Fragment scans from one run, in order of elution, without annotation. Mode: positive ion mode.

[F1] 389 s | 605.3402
Product m/z	I
109.106	7.7
137.066	6.3
149.118	6.0
152.081	6.0
157.941	5.9
158.963	6.3
217.097	6.4
230.105	6.0
247.050	7.1
247.085	6.2
250.157	8.6
296.122	6.0
350.291	6.6
359.194	6.2
365.141	6.2
378.175	7.1
394.270	6.3
401.161	6.9
443.267	6.4
449.259	7.5
465.703	7.2
469.340	6.7
500.217	6.2
522.763	6.2
527.333	9.5
528.333	8.4
529.352	10.8
541.356	6.6
545.322	42.8
546.328	35.0
547.319	9.5
550.139	7.3
561.235	6.4
589.375	6.2
601.946	6.0
605.343	100.0

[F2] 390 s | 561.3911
Product m/z	I
116.065	10.0
132.063	10.8
146.023	9.0
151.081	11.0
183.076	10.6
197.122	9.0
215.120	8.4
217.124	9.2
222.108	8.4
228.045	9.0
231.127	9.2
255.204	11.2
258.077	8.6
263.124	8.4
270.317	9.2
286.014	9.4
291.082	10.4
308.675	11.4
310.051	10.2
367.286	9.4
371.221	9.2
375.189	9.0
387.310	8.6
401.200	10.2
412.129	10.4
418.884	9.8
455.112	9.8
481.355	8.4
484.938	8.4
488.174	9.0
509.998	10.4
517.225	16.5
528.060	10.0
542.412	9.0
559.289	10.0
561.396	100.0

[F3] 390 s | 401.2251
Product m/z	I
113.064	11.2
135.095	13.9
145.103	14.8
152.073	11.9
178.090	16.8
199.113	12.3
200.120	11.4
203.081	14.8
218.123	18.8
220.111	17.0
226.061	11.0
228.084	13.5
229.064	11.0
232.114	19.5
235.159	12.8
237.105	13.7
256.123	11.2
261.111	11.0
273.109	70.4
283.164	12.6
284.125	11.9
306.145	12.6
313.138	40.8
315.152	17.5
316.152	12.6
332.135	12.6
345.208	11.9
349.034	19.5
355.185	21.3
364.145	11.4
368.236	24.9
368.328	11.2
376.713	11.7
380.272	11.0
399.211	24.4
401.228	100.0

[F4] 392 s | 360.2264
Product m/z	I
110.060	5.4
145.105	6.1
158.935	6.0
165.025	6.1
169.101	5.6
170.066	6.0
181.102	6.8
189.003	5.6
189.211	5.4
194.093	5.4
197.208	5.4
203.962	5.9
207.098	8.2
209.099	5.5
213.110	8.7
215.111	8.2
221.143	6.0
223.135	7.1
231.136	5.6
233.120	6.0
245.112	5.6
251.078	7.2
255.178	5.6
270.186	5.9
272.147	6.1
280.154	6.6
303.191	7.3
313.178	5.9
321.139	5.8
322.149	6.0
335.187	5.9
340.288	7.6
343.159	6.1
345.251	7.9
358.202	6.7
360.228	100.0

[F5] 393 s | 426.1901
Product m/z	I
115.083	3.0
142.120	3.9
169.053	3.0
171.119	3.9
173.124	3.0
191.027	3.0
203.178	3.8
206.174	3.5
211.148	3.5
214.912	5.2
217.200	3.5
229.157	2.9
256.224	3.3
270.160	2.8
271.215	3.7
273.159	3.0
275.116	2.9
288.924	3.4
305.229	5.0
308.154	3.1
312.238	3.0
327.232	2.8
336.232	3.7
345.140	3.0
350.038	3.9
358.147	3.5
359.217	2.8
362.192	3.1
364.092	4.1
383.230	3.2
407.195	2.9
407.335	3.2
407.404	2.9
423.271	3.9
424.342	3.2
426.193	100.0

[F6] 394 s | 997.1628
Product m/z	I
339.095	6.1
363.147	5.7
388.666	12.6
422.264	6.3
424.271	5.4
426.193	92.4
427.200	24.4
428.191	72.8
429.256	7.9
430.192	13.8
464.056	6.6
490.194	5.4
498.032	7.5
520.012	13.4
521.031	6.1
522.015	22.7
523.014	5.5
524.009	6.0
525.021	5.9
526.022	5.8
539.029	5.2
555.990	17.0
557.985	35.8
558.992	9.4
559.981	38.9
561.974	8.5
591.969	29.3
592.973	16.4
593.966	100.0
594.968	23.7
595.964	67.1
596.963	8.0
597.956	26.2
598.960	7.4
599.944	7.3
614.941	5.4

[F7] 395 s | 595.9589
Product m/z	I
124.974	9.7
138.035	17.5
163.125	6.8
166.017	20.5
168.015	9.7
175.032	6.6
210.053	6.3
232.096	6.3
233.044	6.3
256.962	7.7
276.117	9.3
280.014	6.4
286.138	7.1
289.190	7.1
319.987	8.4
339.084	6.8
347.978	6.4
367.942	7.3
409.121	7.1
436.226	7.1
466.047	7.0
473.432	7.3
500.035	9.4
513.360	8.6
520.016	10.2
521.032	13.1
522.013	35.6
523.013	10.1
524.009	29.9
555.994	9.0
557.991	17.0
559.989	12.8
591.979	8.8
593.965	98.0
594.268	6.7
595.963	100.0

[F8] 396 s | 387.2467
Product m/z	I
135.079	7.6
145.100	8.3
165.127	7.6
167.084	9.0
177.125	7.3
188.109	9.6
195.126	11.0
196.099	11.2
199.240	8.5
209.188	7.8
215.029	8.2
215.152	8.7
215.192	7.4
216.119	7.3
218.104	8.2
222.114	8.0
244.209	8.0
249.069	7.4
249.135	7.3
255.172	7.4
257.121	7.6
271.123	8.5
273.024	9.6
280.144	9.6
287.149	12.6
294.050	8.7
326.338	9.9
328.113	7.8
331.192	8.9
342.210	9.6
349.018	8.0
371.938	8.2
385.240	8.0
385.291	16.1
385.741	7.6
387.247	100.0

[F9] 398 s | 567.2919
Product m/z	I
162.103	1.4
171.119	1.5
175.155	1.6
201.993	8.8
203.991	1.8
223.166	1.6
234.165	1.3
343.157	1.5
384.198	1.3
408.229	1.7
414.164	1.3
415.930	13.5
416.934	4.9
417.930	9.2
421.241	9.1
422.241	1.5
423.253	1.8
436.272	1.4
440.197	1.2
451.011	1.4
465.227	2.0
476.707	1.5
479.244	6.6
480.252	1.4
494.266	8.5
495.276	3.0
497.322	2.4
507.281	1.4
507.376	1.4
551.278	1.3
553.269	1.4
564.720	1.3
565.245	3.1
565.302	1.6
565.379	4.3
567.295	100.0

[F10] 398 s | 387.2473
Product m/z	I
53.017	5.4
107.051	6.2
110.106	7.4
142.077	4.8
161.128	5.4
174.892	7.3
179.110	4.7
192.988	4.8
207.023	5.8
207.128	5.4
211.072	4.9
230.183	5.6
233.107	4.7
235.138	6.0
244.950	5.1
263.132	6.0
273.182	4.8
283.116	5.1
287.141	5.4
297.120	6.7
300.229	5.7
301.693	5.4
308.231	5.1
312.224	5.2
317.206	4.9
323.201	5.4
330.125	6.1
341.239	5.5
360.913	5.2
368.301	4.7
368.381	4.7
385.230	15.4
385.288	16.2
385.334	6.2
385.405	5.6
387.250	100.0

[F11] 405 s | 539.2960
Product m/z	I
212.123	6.0
215.143	5.4
229.049	5.4
261.161	5.6
285.099	5.5
285.146	7.9
288.104	5.7
371.984	5.5
405.211	6.1
421.237	9.6
428.281	5.5
429.188	5.6
434.243	8.3
435.250	33.9
436.258	9.1
437.261	40.9
438.267	15.1
451.246	6.6
463.285	5.9
464.299	5.9
479.239	6.6
480.485	9.5
489.482	5.6
497.325	64.8
498.324	29.1
498.495	13.1
499.329	10.3
500.983	9.2
507.275	32.4
508.277	9.5
516.334	7.0
516.511	6.0
519.750	6.4
520.260	6.1
537.251	6.0
539.300	100.0

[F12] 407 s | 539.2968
Product m/z	I
156.103	5.5
187.070	5.2
203.150	5.0
286.145	8.1
305.139	6.4
384.245	5.7
386.476	5.1
421.243	7.1
422.240	5.7
434.243	7.9
435.251	10.2
436.258	8.3
437.264	63.1
438.268	22.9
439.269	5.5
447.265	6.0
448.256	5.9
451.242	5.8
463.278	7.9
476.268	6.8
479.244	5.6
479.303	7.7
489.983	5.1
493.278	5.7
494.260	7.0
497.321	96.4
498.180	5.6
498.324	32.5
501.889	5.7
503.735	5.3
507.273	20.8
508.275	7.5
515.335	22.2
515.391	5.1
516.332	10.3
539.300	100.0

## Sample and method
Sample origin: Cyanobacteria
MS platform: maXis
Preparation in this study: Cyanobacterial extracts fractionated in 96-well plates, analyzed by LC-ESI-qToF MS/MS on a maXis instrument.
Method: LC-ESI-qToF MS/MS, maXis
Data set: Cyanobacteria
